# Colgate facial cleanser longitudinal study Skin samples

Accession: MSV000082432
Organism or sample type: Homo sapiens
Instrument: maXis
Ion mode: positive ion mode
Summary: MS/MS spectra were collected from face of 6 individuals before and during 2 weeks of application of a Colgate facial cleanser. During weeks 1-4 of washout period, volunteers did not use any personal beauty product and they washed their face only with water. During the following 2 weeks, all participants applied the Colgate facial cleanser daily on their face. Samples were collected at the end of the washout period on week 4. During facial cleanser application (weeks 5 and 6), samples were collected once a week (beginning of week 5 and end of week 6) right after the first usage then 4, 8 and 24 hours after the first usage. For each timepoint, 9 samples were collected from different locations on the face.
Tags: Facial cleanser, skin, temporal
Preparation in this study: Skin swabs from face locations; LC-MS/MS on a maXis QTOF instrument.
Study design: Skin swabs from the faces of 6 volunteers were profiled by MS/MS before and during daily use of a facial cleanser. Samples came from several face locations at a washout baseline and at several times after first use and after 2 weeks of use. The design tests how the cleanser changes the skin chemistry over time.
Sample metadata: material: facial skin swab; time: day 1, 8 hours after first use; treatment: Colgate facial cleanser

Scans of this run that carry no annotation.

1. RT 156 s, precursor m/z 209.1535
#m/z (Th),Height
93.0707,0.350
99.0402,0.192
100.0796,0.539
109.0680,0.342
109.1030,0.278
119.0841,0.222
123.0733,0.286
127.0736,0.222
128.0753,0.273
133.1040,0.423
149.0592,0.171
149.0959,0.244
149.1414,0.333
151.1199,0.273
153.0907,0.539
154.0902,0.278
165.0885,0.162
172.1241,0.286
173.1333,0.158
175.0673,0.325
183.1003,0.141
185.9775,0.222
190.0844,0.222
190.1316,0.273
191.0833,0.282
191.1429,0.415
209.1568,1.000

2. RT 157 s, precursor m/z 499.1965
#m/z (Th),Height
109.0647,0.064
137.0587,0.396
138.0651,0.078
154.0562,0.095
164.0737,0.068
171.0343,0.066
181.0667,0.060
184.0756,0.073
211.0791,0.099
221.0592,0.066
225.0603,0.057
251.1214,0.143
253.0763,0.136
253.1443,0.077
265.1396,0.058
267.0558,0.071
267.1586,0.111
268.1588,0.077
271.0977,1.000
272.0945,0.217
283.1461,0.077
290.1729,0.101
311.1080,0.060
314.1032,0.058
333.1161,0.100
351.1462,0.058
388.1027,0.073
459.0904,0.075

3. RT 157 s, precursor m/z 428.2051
#m/z (Th),Height
104.1025,0.119
125.0912,0.126
168.0730,0.119
173.0881,0.177
175.0456,0.111
179.0548,0.155
183.0644,0.097
184.0751,0.232
201.1019,0.179
203.0753,0.119
219.1018,0.201
221.1209,0.116
229.0136,0.107
233.1184,0.409
234.1188,0.123
251.1254,1.000
291.0440,0.121
309.1254,0.143
311.1861,0.111
314.1019,0.111
324.1607,0.128
383.2040,0.097
393.0681,0.116
399.0155,0.104
403.1931,0.116
410.1910,0.119
426.2394,0.111
428.2021,0.555

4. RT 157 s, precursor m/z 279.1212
#m/z (Th),Height
125.1270,0.583
137.1322,0.531
163.0777,0.458
175.0413,0.656
180.0693,0.312
181.0916,0.521
211.1384,0.552
219.1694,0.406
224.1227,0.573
225.0713,1.000
233.1177,0.312
235.1222,0.687
235.2231,0.406
239.1430,0.542
256.0450,0.989
263.0975,0.833
263.1148,0.667
268.9988,0.510

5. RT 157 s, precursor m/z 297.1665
#m/z (Th),Height
103.0731,0.101
123.0799,0.095
128.0742,0.091
129.0704,0.123
132.0586,0.085
161.0883,0.101
181.1640,0.101
183.0562,0.106
185.0967,0.121
185.1484,0.095
191.0974,0.078
203.0345,0.118
209.1225,0.121
211.0781,0.245
217.1242,0.089
220.2241,0.087
221.1494,0.097
231.1724,0.091
237.2259,0.110
243.1327,0.093
257.2427,0.201
263.1272,0.097
278.1397,0.171
279.1438,0.131
295.1115,0.197
295.1482,0.290
295.2099,0.087
297.1659,1.000

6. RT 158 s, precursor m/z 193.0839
#m/z (Th),Height
97.9914,0.057
161.0361,0.106
161.0600,0.396
165.1316,0.332
193.0854,1.000

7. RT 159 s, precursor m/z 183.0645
#m/z (Th),Height
77.0403,0.019
95.0479,0.143
96.0459,0.013
97.0674,0.031
99.0402,0.018
105.0412,0.016
106.1180,0.008
112.9710,0.031
123.0424,0.250
124.0528,0.025
125.0613,0.012
131.9760,0.025
138.9979,0.016
140.0470,0.018
141.9400,0.017
155.0320,0.022
155.0670,0.229
156.0673,0.017
159.9742,0.018
170.0652,0.025
173.0868,0.019
183.0629,1.000

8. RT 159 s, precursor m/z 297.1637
#m/z (Th),Height
85.0559,0.102
133.0646,0.076
135.1149,0.063
141.0896,0.060
159.0813,0.129
161.0968,0.052
163.0863,0.062
167.1016,0.059
177.1677,0.069
191.1011,0.073
193.0943,0.051
193.1235,0.052
195.1741,0.066
203.0668,0.082
204.1251,0.054
210.1065,0.072
211.0806,0.113
213.1015,0.061
221.0747,0.054
221.0986,0.080
225.0904,0.089
251.1376,0.056
261.1523,0.103
277.1185,0.059
279.0875,0.069
279.1311,0.059
295.1962,0.139
297.1669,1.000

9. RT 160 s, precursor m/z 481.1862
#m/z (Th),Height
137.0589,1.000
147.0468,0.121
160.0783,0.113
163.0749,0.148
165.0735,0.110
181.0509,0.312
205.0890,0.107
211.0764,0.093
219.0237,0.091
221.0848,0.107
231.0916,0.113
239.1289,0.111
240.0439,0.091
265.1046,0.115
265.1426,0.097
267.0946,0.133
267.1557,0.282
269.1337,0.162
279.1429,0.110
283.1040,0.204
297.1131,0.127
297.1531,0.104
299.1103,0.104
314.0860,0.113
315.1215,0.553
325.1647,0.102
327.1225,0.177
339.1245,0.096

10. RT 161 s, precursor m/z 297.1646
#m/z (Th),Height
108.0487,0.037
117.0793,0.056
126.0988,0.049
127.0748,0.055
143.0837,0.052
165.1000,0.038
175.0723,0.043
183.0909,0.081
195.1027,0.037
201.0123,0.052
205.0515,0.059
211.0710,0.164
222.0869,0.043
225.0913,0.111
226.0917,0.055
235.0596,0.044
237.0922,0.040
241.0840,0.114
249.1467,0.052
253.1237,0.053
257.2493,0.069
277.2533,0.040
279.0443,0.060
279.1321,0.246
280.1060,0.040
281.1719,0.044
295.1685,0.085
297.1675,1.000

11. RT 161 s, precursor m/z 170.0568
#m/z (Th),Height
93.0645,0.143
125.0973,0.152
141.0969,0.161
143.1024,0.154
151.1141,0.112
153.1285,0.182
155.0319,0.164
170.0559,1.000

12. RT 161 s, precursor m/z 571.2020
#m/z (Th),Height
85.0294,0.042
167.0674,0.052
173.0913,0.054
181.0493,1.000
182.0529,0.044
199.0603,0.073
209.0778,0.043
219.1020,0.136
220.1050,0.068
247.0917,0.041
267.1506,0.081
281.1377,0.068
283.1504,0.090
295.1216,0.078
298.1374,0.049
301.0968,0.044
316.1743,0.049
319.1140,0.063
325.1608,0.087
326.1069,0.043
326.1665,0.051
337.1254,0.075
343.1033,0.151
345.1049,0.049
355.1629,0.046
411.1601,0.045
569.1833,0.062
571.2088,0.048

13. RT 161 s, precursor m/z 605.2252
#m/z (Th),Height
97.0294,0.052
181.0457,0.036
211.0988,0.061
233.1269,0.056
241.0793,0.083
246.1413,0.035
268.0864,0.041
277.1096,0.039
291.1124,0.035
293.0756,0.039
309.0914,0.037
309.1593,0.045
316.1253,0.044
321.1267,0.083
323.1400,0.035
325.1534,0.035
331.1140,0.048
334.1300,0.035
346.1218,0.036
363.1742,0.044
365.1566,0.039
375.1975,0.037
432.1689,0.035
437.0865,0.043
443.2094,0.038
525.1765,0.039
603.1970,0.066
605.2162,1.000

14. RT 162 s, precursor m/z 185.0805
#m/z (Th),Height
122.1065,0.129
131.9788,0.104
139.1118,0.147
141.0747,0.060
141.1435,0.033
149.1339,0.141
153.0545,0.169
155.0311,0.090
160.9648,0.084
167.1059,0.141
170.0553,0.800
171.0605,0.082
185.0836,1.000

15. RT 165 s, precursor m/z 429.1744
#m/z (Th),Height
93.0737,0.102
121.0645,0.066
135.0552,0.064
139.1191,0.096
161.0544,0.084
169.1183,0.065
179.0538,0.161
181.1257,0.064
205.0793,0.071
218.0830,0.066
221.1188,0.095
223.1073,0.090
225.1126,0.066
231.0937,0.071
233.1192,0.365
233.1921,0.064
249.1089,0.088
251.1299,1.000
252.1302,0.075
261.1772,0.091
267.1617,0.064
275.0552,0.066
277.0972,0.066
289.0981,0.083
290.0852,0.075
377.2168,0.068
391.2343,0.073
393.2336,0.066

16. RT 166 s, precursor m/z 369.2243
#m/z (Th),Height
93.0725,0.144
99.0471,0.170
123.0436,0.146
151.0376,0.106
155.0896,0.111
163.1170,0.117
167.0700,0.100
170.1214,0.168
177.0870,0.139
179.1129,0.142
181.0527,0.272
209.1052,0.106
211.0857,0.144
223.1122,0.166
227.1252,0.111
250.1220,0.122
253.1287,0.089
294.1664,0.117
309.1257,0.115
332.1456,0.095
333.2155,0.124
339.1129,0.146
345.1158,0.108
351.2269,0.119
367.1295,0.111
367.1753,0.412
367.2072,0.617
369.2213,1.000

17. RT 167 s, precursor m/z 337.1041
#m/z (Th),Height
95.0483,0.062
105.0726,0.057
158.0660,0.045
169.1236,0.063
171.1199,0.062
179.0662,0.044
181.0484,0.054
183.0677,0.073
209.1713,0.063
223.0970,0.046
233.1240,0.053
238.0171,0.041
240.8027,0.050
243.1351,0.087
249.1076,0.109
255.1133,0.036
275.1560,0.063
277.1643,0.050
285.1430,0.033
286.0954,0.069
301.0569,0.046
305.0999,0.064
315.1543,0.056
319.0460,0.059
319.1563,0.036
335.1487,0.128
335.2075,0.049
337.1013,1.000

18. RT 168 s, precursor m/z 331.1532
#m/z (Th),Height
99.0432,0.240
137.0597,0.357
149.0636,0.562
152.0879,0.250
163.0775,0.292
181.0545,0.292
189.0901,0.442
193.0853,0.286
207.1044,0.263
219.0733,0.292
221.1000,0.422
234.0676,0.244
235.0760,0.393
237.0320,0.237
237.0920,0.520
238.0951,0.257
249.0976,0.270
253.1238,0.656
255.1008,0.351
267.0842,0.299
271.0910,0.273
275.1028,0.270
277.1189,0.649
287.1299,0.656
288.1333,0.351
295.1292,0.425
313.1417,1.000
331.1571,0.503

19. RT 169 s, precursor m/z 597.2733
#m/z (Th),Height
113.0191,0.101
138.0651,0.105
163.0677,0.132
167.0769,0.093
181.0445,0.299
187.0783,0.109
193.1245,0.085
206.0912,0.083
211.1366,0.104
217.1225,0.211
233.0787,0.245
235.1354,0.285
249.1136,0.242
253.1461,0.547
254.1482,0.112
267.1619,0.129
283.0902,0.112
283.1490,0.120
289.1661,1.000
295.1476,0.088
309.2181,0.087
311.1517,0.172
337.0966,0.129
353.1657,0.136
417.1607,0.155
418.1648,0.099
435.1668,0.193
461.1468,0.092

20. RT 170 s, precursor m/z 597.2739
#m/z (Th),Height
134.1061,0.230
137.0619,0.205
163.0775,0.265
167.0707,0.767
182.0908,0.211
183.1027,0.208
197.0822,0.492
205.0848,0.240
207.1043,0.208
217.1986,0.208
225.1138,0.230
233.0874,0.366
249.1175,0.653
255.1279,0.227
267.1532,0.252
270.1429,0.230
281.1361,0.372
283.1573,0.574
289.1659,0.546
311.1730,0.224
323.1440,0.672
335.1467,0.256
337.1048,0.489
353.2005,0.429
417.1539,1.000
421.1822,0.243
435.1710,0.417
436.1494,0.211

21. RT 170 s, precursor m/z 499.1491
#m/z (Th),Height
101.0645,0.075
109.0648,0.089
123.0584,0.075
151.0744,0.094
152.0368,0.065
167.0718,0.097
181.0501,1.000
182.0514,0.111
183.0520,0.117
195.0552,0.079
199.0729,0.151
205.0591,0.073
223.0580,0.067
234.0849,0.073
241.0803,0.069
247.0665,0.079
249.1459,0.067
259.0951,0.074
283.1433,0.132
284.1602,0.108
324.1005,0.068
327.0912,0.082
343.1017,0.229
347.1154,0.083
348.0772,0.060
416.2244,0.066
451.1589,0.066
497.2816,0.230

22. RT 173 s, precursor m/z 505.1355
#m/z (Th),Height
117.0893,0.037
147.0441,0.032
162.0274,0.037
176.0493,0.029
181.0445,0.056
182.0596,0.057
199.0545,0.028
201.0845,0.033
209.1526,0.151
211.0697,0.034
213.1936,0.031
214.1057,0.036
216.0861,0.031
245.1051,0.040
249.1123,0.037
265.1032,0.052
265.1411,0.046
267.1535,0.056
279.1154,0.033
287.0140,0.036
307.1460,0.036
319.2271,0.042
335.1500,0.037
341.1374,0.028
393.1463,0.033
466.2910,0.033
493.1858,0.044
505.1350,1.000

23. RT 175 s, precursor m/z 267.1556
#m/z (Th),Height
159.0775,0.018
171.0825,0.016
187.0752,0.043
189.0909,0.030
205.0829,0.014
218.0977,0.014
231.1018,0.015
249.1125,0.662
249.1487,0.054
250.1139,0.090
267.1559,1.000

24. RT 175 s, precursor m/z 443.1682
#m/z (Th),Height
154.0476,0.088
167.0679,0.076
171.0950,0.055
184.0799,0.118
185.0804,0.099
189.0573,0.056
209.1439,0.073
219.0640,0.121
219.1338,0.114
235.1286,0.064
243.1289,0.061
261.0696,0.077
269.1432,0.056
285.0657,0.056
285.1901,0.073
293.1354,0.191
303.0823,0.118
316.1434,0.062
321.1761,0.070
339.1824,0.089
367.2076,0.079
405.1843,0.077
423.2377,0.070
427.1752,0.123
441.1483,0.106
441.2379,0.133
441.3093,0.067
443.1720,1.000

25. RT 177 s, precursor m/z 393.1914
#m/z (Th),Height
136.0579,0.202
141.0854,0.143
143.0676,0.143
159.0793,0.388
160.9628,0.146
175.0768,0.178
177.0906,1.000
193.0862,0.520
194.0842,0.154
195.1005,0.191
205.1655,0.210
219.0998,0.862
220.1056,0.369
221.1111,0.270
227.0385,0.232
245.0869,0.156
260.1503,0.194
274.0952,0.154
293.1661,0.183
300.0956,0.172
302.1011,0.154
317.1698,0.154
342.1182,0.186
342.1746,0.183
348.1904,0.199
355.1113,0.175
375.2487,0.197
393.1916,0.750

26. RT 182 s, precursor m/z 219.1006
#m/z (Th),Height
109.1030,0.666
157.0748,1.000
167.1140,0.912
170.0686,0.807
173.1075,0.859
184.1515,0.614
203.1026,0.737

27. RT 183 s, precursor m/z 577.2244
#m/z (Th),Height
167.0658,0.115
179.0591,0.130
181.0522,0.136
197.0783,0.128
225.1465,0.116
237.1210,0.098
243.0473,0.147
251.1252,0.101
257.0429,0.173
265.1471,0.101
267.1486,0.191
269.1359,0.133
311.2132,0.099
313.1986,0.131
317.1304,0.098
319.1278,0.115
319.1850,0.127
319.2138,0.101
325.0480,0.142
331.1090,0.106
337.0998,0.131
339.1324,0.113
345.1224,0.104
353.2092,0.106
364.1368,0.116
445.1867,0.258
575.2153,0.196
577.2173,1.000

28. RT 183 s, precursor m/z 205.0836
#m/z (Th),Height
111.0415,0.141
117.0652,0.209
125.0566,0.278
145.0093,0.239
145.0663,0.218
155.0469,0.278
172.0927,0.227
173.0619,1.000
174.0660,0.359
190.0607,0.739

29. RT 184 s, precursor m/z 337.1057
#m/z (Th),Height
81.0336,0.095
122.0575,0.088
145.0885,0.051
149.0944,0.052
155.0320,0.080
158.9700,0.067
192.0767,0.077
199.0855,0.053
204.0732,0.046
209.0792,0.043
227.1169,0.045
227.1429,0.042
235.1022,0.080
236.1302,0.072
240.0799,0.054
247.0771,0.062
252.1024,0.061
275.1069,0.058
279.1518,0.061
292.1357,0.053
317.2098,0.055
321.0962,0.051
321.1843,0.066
325.0616,0.061
335.1540,0.082
335.1833,0.117
335.2361,0.112
337.1049,1.000

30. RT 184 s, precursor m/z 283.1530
#m/z (Th),Height
85.0348,0.082
99.0455,0.281
107.0874,0.106
135.0876,0.085
165.1100,0.116
168.0864,0.081
177.0896,0.109
179.0727,0.096
182.9909,0.075
183.1055,0.482
190.0717,0.075
195.1746,0.061
199.0918,0.177
203.0036,0.092
207.0997,0.081
207.1445,0.103
212.0787,0.068
219.2284,0.130
241.2306,0.089
243.2305,0.100
244.2273,0.064
247.1365,0.163
247.1737,0.061
263.1254,0.070
265.1497,0.091
266.1797,0.084
281.1314,0.142
283.1565,1.000

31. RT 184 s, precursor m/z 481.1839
#m/z (Th),Height
137.0584,1.000
167.0715,0.092
168.0681,0.116
176.0851,0.094
179.1126,0.123
225.1069,0.099
237.0829,0.137
249.0634,0.125
265.0717,0.113
266.1167,0.120
267.1639,0.245
280.1383,0.112
281.1435,0.092
282.1892,0.106
285.1066,0.255
297.0937,0.092
297.1214,0.190
313.1119,0.106
315.1313,0.153
317.1234,0.097
325.0976,0.141
327.1350,0.145
410.1612,0.091
421.1436,0.146
421.1871,0.314
433.1543,0.117
451.1654,0.146
479.1973,0.092

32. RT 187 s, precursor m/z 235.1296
#m/z (Th),Height
111.0818,0.024
123.0423,0.143
135.0795,0.058
145.0606,0.070
161.0531,0.069
173.0685,0.064
174.9724,0.070
189.1122,0.047
193.0439,0.060
193.1226,0.047
199.0801,0.095
203.0612,0.066
204.8632,0.029
207.0768,0.044
211.1543,0.015
217.0813,0.059
217.1237,0.067
235.1329,1.000

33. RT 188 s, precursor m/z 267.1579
#m/z (Th),Height
107.0536,0.036
125.0560,0.049
125.1012,0.033
127.0771,0.038
137.0921,0.036
139.1110,0.068
141.0859,0.033
167.1038,0.089
174.0599,0.036
185.1166,0.039
191.1084,0.034
195.1361,0.036
205.0809,0.034
206.0854,0.072
207.1357,0.062
209.1108,0.293
216.0808,0.040
226.9931,0.036
231.0848,0.041
231.1398,0.036
233.1214,0.034
234.0867,0.033
249.1195,0.182
249.1445,0.218
250.1339,0.039
251.1604,0.066
265.1385,0.086
267.1558,1.000

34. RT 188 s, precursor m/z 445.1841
#m/z (Th),Height
141.0836,0.053
158.0715,0.087
159.0794,0.053
165.0856,0.057
167.0749,0.074
168.0747,0.051
172.0784,0.068
180.0728,0.096
205.1042,0.059
209.1223,0.074
219.0576,0.050
229.0777,0.091
241.1506,0.051
244.1374,0.059
265.1515,0.053
273.1530,0.058
283.1651,0.087
297.1058,0.051
319.1550,0.075
320.1059,0.055
385.1750,0.050
425.2201,0.070
429.1365,0.057
430.1650,0.057
442.2258,0.057
443.2488,0.063
443.3070,0.088
445.1890,1.000

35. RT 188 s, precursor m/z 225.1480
#m/z (Th),Height
95.0841,0.124
98.0589,0.126
108.0417,0.174
111.0828,0.179
125.0979,0.084
127.1116,0.132
139.0675,0.111
139.1088,0.164
143.1059,0.177
149.1374,0.158
160.9618,0.071
165.1162,0.132
166.0856,0.118
167.1042,0.120
169.1117,0.107
183.1314,0.134
189.1242,0.149
194.0762,0.118
195.0731,0.132
207.1006,0.139
207.1307,1.000
208.1353,0.122
209.0798,0.074
209.1559,0.208
225.1442,0.532

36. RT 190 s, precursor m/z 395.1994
#m/z (Th),Height
138.0622,0.150
165.0907,0.245
167.0726,0.268
177.0637,0.184
179.1387,0.218
181.0508,0.147
181.0654,0.158
188.1687,0.163
189.1232,0.263
193.0877,0.218
199.0811,0.250
219.0564,0.166
232.9836,0.184
233.1117,0.161
261.0836,0.171
303.1066,0.176
309.1057,0.226
311.0905,0.155
331.1909,0.176
335.1718,0.174
337.1635,0.161
357.1672,0.147
375.1885,0.203
377.1610,0.245
377.1945,0.197
393.1941,0.245
393.2220,0.145
395.2012,1.000

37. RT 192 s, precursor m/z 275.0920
#m/z (Th),Height
88.0390,0.078
101.0496,0.046
107.0477,1.000
108.0555,0.156
123.0471,0.067
143.0979,0.066
149.0563,0.126
151.0474,0.069
155.0299,0.048
169.0523,0.142
170.0344,0.027
196.1050,0.059
197.1040,0.062
204.1060,0.092
213.0756,0.069
251.1117,0.034
257.1179,0.065
270.1064,0.065
273.1663,0.053

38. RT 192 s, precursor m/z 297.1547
#m/z (Th),Height
83.0483,0.225
133.0660,0.246
161.1257,0.161
177.1682,0.159
181.0672,0.136
183.0765,0.172
193.1215,0.146
195.1099,0.178
200.0809,0.134
220.1234,0.157
223.0697,0.255
233.1342,0.159
237.0882,0.446
238.0884,0.335
239.2325,0.208
243.1817,0.142
251.1003,0.193
251.1409,0.125
257.2446,0.265
259.0829,0.127
260.1685,0.163
261.1230,0.163
263.1576,0.168
277.0620,0.155
279.1339,1.000
279.2122,0.130
280.1414,0.136
295.1510,0.306

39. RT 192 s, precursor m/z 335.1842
#m/z (Th),Height
125.0792,0.052
149.0467,0.029
161.0916,0.065
169.0782,0.059
171.0176,0.047
177.0922,0.059
187.0278,0.036
191.1430,0.063
197.9863,0.037
227.1065,0.050
233.1199,0.055
235.1006,0.054
236.1590,0.045
241.1598,0.045
275.1982,0.048
277.0969,0.038
279.1967,0.046
283.1648,0.053
283.1872,0.044
289.0831,0.042
299.2118,0.105
317.1310,0.043
318.1808,0.038
319.1516,0.026
333.1310,0.027
333.1651,0.060
333.2112,0.044
335.1797,1.000

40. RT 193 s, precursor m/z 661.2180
#m/z (Th),Height
137.0603,0.067
151.0398,0.096
177.0484,0.238
181.0433,1.000
182.0459,0.119
183.0563,0.113
189.1033,0.067
199.0570,0.206
217.0303,0.065
273.1252,0.068
275.1140,0.075
283.0742,0.067
301.0998,0.346
319.1172,0.291
320.1187,0.158
325.0762,0.138
329.1295,0.076
330.1264,0.065
335.1552,0.091
337.0838,0.113
343.0880,0.241
344.0907,0.069
348.1725,0.068
349.1594,0.076
351.1737,0.134
351.2177,0.073
360.1025,0.069
365.1233,0.073

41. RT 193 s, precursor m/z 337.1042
#m/z (Th),Height
83.0527,0.143
107.0481,0.143
119.0873,0.087
124.0822,0.158
131.0837,0.121
149.1315,0.137
151.1109,0.139
166.0853,0.141
195.0634,0.117
207.0616,0.117
209.1083,0.113
251.1244,0.148
259.0965,0.080
263.1177,0.280
265.1058,0.082
271.1987,0.093
275.1299,0.104
275.2568,0.134
279.1655,0.091
281.1190,0.083
301.1670,0.111
307.0546,0.132
317.1521,0.080
318.1992,0.173
319.1501,0.089
320.1980,0.082
335.1339,0.225
335.1767,1.000

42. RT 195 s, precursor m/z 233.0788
#m/z (Th),Height
163.1160,0.007
174.0890,0.011
209.0031,0.009
215.1213,0.031
216.1203,0.007
233.0762,1.000

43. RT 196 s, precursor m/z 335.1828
#m/z (Th),Height
111.0783,1.000
145.0853,0.679
153.0535,0.500
176.0415,0.411
181.0927,0.482
182.1194,0.607
183.0757,0.429
183.1077,0.562
185.0588,0.339
191.0931,0.437
199.1499,0.384
207.1428,0.607
219.1055,0.455
219.1283,0.348
224.1487,0.366
230.9982,0.348
243.1507,0.384
243.1739,0.357
246.1409,0.420
259.2050,0.384
263.1225,0.562
276.1289,0.536
313.1624,0.357
317.1809,0.536
318.1717,0.411
319.2083,0.982
333.1997,0.616
333.2216,0.571

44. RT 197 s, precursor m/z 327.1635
#m/z (Th),Height
93.0691,0.458
97.0656,0.322
99.0817,0.304
107.0835,0.500
109.0644,0.612
125.0983,0.280
126.1025,0.425
137.0894,0.327
141.0866,0.276
143.1115,0.290
163.1073,0.290
175.1113,0.519
181.0551,0.486
195.0947,0.341
201.1366,0.350
205.1261,0.650
226.1139,0.379
233.1420,0.294
234.0602,0.336
281.1616,0.290
289.1824,0.308
291.1945,0.785
295.1342,0.416
308.1632,0.290
309.1661,0.322
309.2115,0.626
325.0789,0.355
325.1951,1.000

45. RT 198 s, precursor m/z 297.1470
#m/z (Th),Height
99.0773,0.063
107.0460,0.038
133.0603,0.156
149.0605,0.036
159.0809,0.031
194.0739,0.061
197.0577,0.048
199.0751,0.142
211.0724,0.154
213.0934,0.038
219.0825,0.030
221.0547,0.030
223.0726,0.146
224.0747,0.033
225.0867,0.032
226.0921,0.033
237.0895,0.396
238.0915,0.043
249.0951,0.042
251.0973,0.081
252.1036,0.043
253.1184,0.031
261.1255,0.036
261.1774,0.036
279.1342,0.604
279.1858,0.034
280.1329,0.076
297.1441,1.000

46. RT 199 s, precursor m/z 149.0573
#m/z (Th),Height
93.0686,0.136
105.0182,0.384
105.0380,1.000
107.0508,0.350
107.0923,0.379
113.0688,0.232
122.0057,0.147

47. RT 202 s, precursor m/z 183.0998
#m/z (Th),Height
97.9674,0.059
123.0832,0.194
123.1190,0.108
143.0864,0.074
159.9715,0.166
161.0858,0.098
165.0929,0.114
167.1063,0.076
183.0983,1.000

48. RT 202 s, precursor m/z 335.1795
#m/z (Th),Height
107.0511,0.055
123.0392,0.050
125.0982,0.065
137.0555,0.065
143.1049,0.061
145.0869,0.035
150.0554,0.039
161.1337,0.041
179.0017,0.044
181.1237,0.065
186.1037,0.059
193.0834,0.055
195.1046,0.036
201.0646,0.067
201.1356,0.052
227.1765,0.046
239.1741,0.041
241.1285,0.042
251.1339,0.077
255.0893,0.037
272.1045,0.039
289.1418,0.049
295.1622,0.044
298.2096,0.036
318.1776,0.063
333.1183,0.035
333.1632,0.133
335.1800,1.000

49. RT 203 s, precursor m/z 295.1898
#m/z (Th),Height
99.0802,0.182
100.0465,0.168
113.1012,0.193
123.0758,0.176
127.1081,0.256
133.0532,0.222
151.0435,0.176
153.0939,0.168
155.1091,0.239
159.1156,0.273
166.0909,0.173
188.1492,0.182
193.1160,0.446
201.1324,0.372
203.0748,0.199
211.1311,1.000
236.1837,0.199
255.2419,0.179
257.1842,0.273
258.1134,0.170
259.1676,0.168
276.2169,0.176
277.1417,0.213
277.1823,0.412
279.1534,0.236
279.1887,0.312
293.1949,0.188
295.1862,0.608

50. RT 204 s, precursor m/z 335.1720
#m/z (Th),Height
137.0473,0.072
145.0678,0.064
147.1041,0.069
165.1278,0.064
167.0632,0.171
173.0787,0.069
181.0448,0.070
181.0618,0.101
189.0999,0.099
197.1142,0.082
201.1181,0.101
207.1121,0.069
221.1059,0.081
235.0875,0.095
235.1212,0.066
237.1329,0.081
243.0942,0.072
251.1469,0.081
272.1532,0.076
276.1870,0.077
277.1270,0.166
313.1282,0.087
317.1801,0.094
317.2133,0.090
318.1831,0.156
319.1182,0.077
333.1601,0.106
335.1689,1.000

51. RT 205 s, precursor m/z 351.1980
#m/z (Th),Height
91.0535,0.018
167.1021,0.017
192.0814,0.019
199.0778,0.026
205.1019,0.023
207.0911,0.017
208.1357,0.017
215.1185,0.030
219.1371,0.023
229.1571,0.023
231.1302,0.017
234.1121,0.028
235.0887,0.087
244.1613,0.017
249.1348,0.025
251.1404,0.019
269.2008,0.024
293.1664,0.064
294.1542,0.020
295.1036,0.018
314.2033,0.017
323.0808,0.022
333.1913,0.043
335.1699,0.029
335.2003,0.017
349.1464,0.057
349.1835,0.101
351.2008,1.000
